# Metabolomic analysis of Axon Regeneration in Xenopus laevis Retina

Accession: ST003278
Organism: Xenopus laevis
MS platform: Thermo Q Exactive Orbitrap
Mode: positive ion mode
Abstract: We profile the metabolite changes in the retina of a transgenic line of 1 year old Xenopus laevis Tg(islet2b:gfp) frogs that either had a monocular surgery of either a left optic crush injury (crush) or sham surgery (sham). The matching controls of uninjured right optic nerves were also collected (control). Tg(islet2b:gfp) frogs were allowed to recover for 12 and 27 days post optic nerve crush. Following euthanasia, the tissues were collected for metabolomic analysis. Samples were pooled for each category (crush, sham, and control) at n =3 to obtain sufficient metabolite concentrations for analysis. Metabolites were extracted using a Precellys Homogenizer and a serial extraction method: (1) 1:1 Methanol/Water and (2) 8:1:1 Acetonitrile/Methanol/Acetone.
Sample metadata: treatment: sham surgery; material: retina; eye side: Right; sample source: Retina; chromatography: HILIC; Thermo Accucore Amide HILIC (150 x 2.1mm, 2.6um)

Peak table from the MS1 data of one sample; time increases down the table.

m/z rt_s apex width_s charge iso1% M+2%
509.2860 58 5.6e5 4 1 33 -
503.3329 58 5.6e5 4 1 26 -
337.1453 58 5.5e5 7 1 22 27
473.2632 58 5.4e5 6 1 23 -
434.3112 58 5.4e5 5 1 30 -
576.4085 58 5.3e5 6 1 35 -
342.3356 58 5.2e5 4 1 26 -
468.3881 58 5.1e5 4 - - -
270.2783 58 5.1e5 4 - - -
531.3851 58 5.1e5 6 - - -
146.9799 58 5.1e5 4 - - -
566.3438 58 5.0e5 4 1 29 30
685.3904 58 5.0e5 4 1 20 -
543.2468 58 5.0e5 4 1 36 42
424.3619 58 5.0e5 4 1 21 -
314.3043 58 5.0e5 4 1 21 -
497.2342 58 5.0e5 4 - - -
454.3723 58 5.0e5 4 1 18 -
139.1226 58 4.9e5 4 - - -
547.3590 58 4.9e5 6 1 40 -
371.2755 58 4.9e5 4 - - -
388.2528 58 4.9e5 6 1 29 -
160.1328 58 4.9e5 4 - - -
516.2939 58 4.9e5 6 1 35 -
208.1174 58 4.9e5 5 - - -
385.2911 58 4.7e5 4 1 22 -
277.1040 58 4.6e5 4 - - -
571.2990 58 4.5e5 4 1 36 24
164.0396 58 4.5e5 4 - - -
719.3512 58 4.5e5 6 1 44 28
581.3641 58 4.3e5 5 1 28 -
461.3471 58 4.3e5 8 1 40 -
440.3568 58 4.3e5 4 - - -
445.3121 58 4.3e5 6 - - -
519.3278 58 4.3e5 4 - - -
476.3052 58 4.2e5 4 - - -
437.2343 58 4.2e5 4 - - -
342.1007 58 4.2e5 7 1 30 -
410.3463 58 4.1e5 6 1 28 -
620.4347 58 4.1e5 7 1 40 -
348.3250 58 4.1e5 4 - - -
625.3902 58 4.1e5 4 1 44 -
421.2312 58 4.1e5 6 - - -
591.3850 58 4.0e5 4 1 34 -
432.2778 58 4.0e5 7 - - -
488.3558 58 4.0e5 7 1 44 -
141.1382 58 3.9e5 4 - - -
610.3697 58 3.9e5 6 1 47 28
503.3537 58 3.9e5 6 - - -
512.4143 58 3.9e5 6 1 23 -
380.3357 58 3.9e5 4 - - -
242.2835 58 3.8e5 4 - - -
517.3695 58 3.6e5 6 1 41 -
121.9743 58 3.6e5 4 - - -
153.1382 58 3.6e5 4 - - -
126.1276 58 3.6e5 4 - - -
349.2727 58 3.6e5 4 - - -
313.3202 58 3.6e5 4 - - -
533.3432 58 3.5e5 6 1 36 -
366.3203 58 3.5e5 4 - - -
371.0910 58 3.5e5 4 - - -
542.4246 58 3.4e5 6 1 26 -
459.3067 58 3.4e5 4 - - -
489.3173 58 3.4e5 4 - - -
405.2598 58 3.3e5 4 - - -
615.3251 58 3.3e5 4 1 38 -
664.4609 58 3.3e5 6 - - -
499.2207 58 3.3e5 5 - - -
357.2599 58 3.3e5 4 - - -
563.3539 58 3.2e5 6 - - -
481.2603 58 3.2e5 4 - - -
301.0743 58 3.2e5 7 - - -
518.3095 58 3.2e5 7 - - -
484.3828 58 3.2e5 7 - - -
366.2910 58 3.2e5 4 - - -
439.2207 58 3.1e5 4 - - -
331.2080 58 3.1e5 4 - - -
522.3178 58 3.1e5 6 1 28 39
659.5815 58 3.1e5 7 1 50 -
654.3958 58 3.1e5 6 1 32 -
324.1501 58 3.1e5 5 - - -
327.0723 58 3.1e5 6 - - -
698.4218 58 3.0e5 4 - - -
302.2833 58 3.0e5 4 - - -
577.3693 58 3.0e5 4 - - -
635.4111 58 2.9e5 6 - - -
475.3017 58 2.9e5 6 - - -
396.3307 58 2.9e5 4 - - -
444.3302 58 2.9e5 4 - - -
330.3144 58 2.9e5 4 - - -
431.2756 58 2.9e5 4 - - -
376.2578 58 2.9e5 5 - - -
729.4164 58 2.9e5 6 1 41 -
614.4819 58 2.8e5 6 - - -
520.3313 58 2.8e5 6 - - -
478.2915 58 2.8e5 4 - - -
561.3955 58 2.8e5 5 - - -
461.2858 58 2.8e5 6 - - -
867.5228 58 2.7e5 5 1 64 -
268.2109 58 2.7e5 4 - - -
285.3272 58 2.7e5 4 - - -
575.4111 58 2.7e5 6 - - -
285.2892 58 2.7e5 4 - - -
505.3121 58 2.7e5 6 - - -
414.3352 58 2.7e5 5 - - -
465.2599 58 2.6e5 5 - - -
556.4403 58 2.6e5 7 - - -
206.0783 58 2.5e5 6 - - -
541.2605 58 2.5e5 6 - - -
415.2102 58 2.4e5 4 - - -
659.3511 58 2.4e5 5 - - -
271.2736 58 2.4e5 5 - - -
489.3382 58 2.4e5 6 - - -
368.3511 58 2.4e5 4 - - -
228.2316 58 2.4e5 5 - - -
669.4162 58 2.4e5 4 - - -
245.1099 58 2.3e5 6 - - -
763.3775 58 2.3e5 4 1 44 -
277.0820 58 2.3e5 4 - - -
368.4238 58 2.3e5 5 - - -
193.1808 58 2.2e5 4 - - -
444.3070 58 2.2e5 4 - - -
188.1640 58 2.2e5 5 - - -
449.3471 58 2.2e5 7 - - -
127.1228 58 2.2e5 4 - - -
703.3772 58 2.1e5 4 - - -
233.0779 58 2.1e5 4 - - -
401.2210 58 2.1e5 6 - - -
607.3798 58 2.1e5 6 - - -
340.3200 58 2.1e5 5 - - -
129.1384 58 2.1e5 5 - - -
270.3146 58 2.1e5 4 - - -
212.1486 58 2.1e5 5 - - -
525.2866 58 2.1e5 4 - - -
445.2913 58 2.0e5 5 - - -
258.2783 58 2.0e5 4 - - -
202.1796 58 2.0e5 4 - - -
417.2598 58 2.0e5 4 - - -
299.3049 58 2.0e5 5 - - -
206.0759 58 2.0e5 6 - - -
338.2597 58 2.0e5 4 - - -
196.2055 58 2.0e5 6 - - -
564.3573 58 1.9e5 4 - - -
708.4871 58 1.9e5 6 - - -
195.1222 58 1.9e5 5 - - -
312.3616 58 1.9e5 5 - - -
680.4781 58 1.9e5 7 1 57 -
140.0679 58 1.9e5 5 - - -
186.1847 58 1.9e5 5 - - -
204.0585 58 1.9e5 6 - - -
425.2858 58 1.9e5 6 - - -
221.0736 58 1.8e5 5 - - -
158.1536 58 1.8e5 6 - - -
547.3797 58 1.8e5 6 - - -
619.4372 58 1.8e5 6 - - -
549.3382 58 1.8e5 6 - - -
527.3099 58 1.8e5 4 - - -
251.1845 58 1.8e5 5 - - -
172.9793 58 1.8e5 6 - - -
374.3406 58 1.8e5 4 - - -
90.9769 58 1.8e5 8 - - -
352.3046 58 1.7e5 5 - - -
130.1588 58 1.7e5 5 - - -
457.3485 58 1.7e5 5 - - -
71.0820 58 1.7e5 4 - - -
417.2521 58 1.7e5 4 - - -
387.0859 58 1.7e5 6 - - -
91.0544 58 1.7e5 5 - - -
773.4422 58 1.7e5 4 - - -
295.1068 58 1.7e5 6 - - -
182.1899 58 1.6e5 5 - - -
501.3745 58 1.6e5 5 - - -
150.1274 58 1.6e5 6 - - -
172.1691 58 1.6e5 4 - - -
254.2834 58 1.6e5 5 - - -
280.2991 58 1.6e5 5 - - -
114.1277 58 1.6e5 4 - - -
174.1485 58 1.6e5 6 - - -
420.3305 58 1.6e5 4 - - -
496.4191 58 1.6e5 5 - - -
355.2807 58 1.6e5 6 - - -
272.2939 58 1.6e5 5 - - -
533.3643 58 1.6e5 7 - - -
415.2806 58 1.6e5 4 - - -
163.0005 58 1.5e5 3 - - -
698.5333 58 1.5e5 7 - - -
621.3953 58 1.5e5 6 - - -
228.1012 58 1.5e5 6 - - -
605.4215 58 1.5e5 7 - - -
269.1099 58 1.5e5 8 - - -
240.9663 58 1.5e5 6 - - -
144.1379 58 1.5e5 4 - - -
387.2493 58 1.5e5 5 - - -
593.3644 58 1.5e5 8 - - -
214.2159 58 1.5e5 5 - - -
111.0917 58 1.5e5 8 - - -
123.0552 60 3.5e5 5 - - -
106.0458 60 3.0e5 7 - - -
134.0791 61 1.5e5 8 - - -
284.3212 68 4.2e5 8 - - -
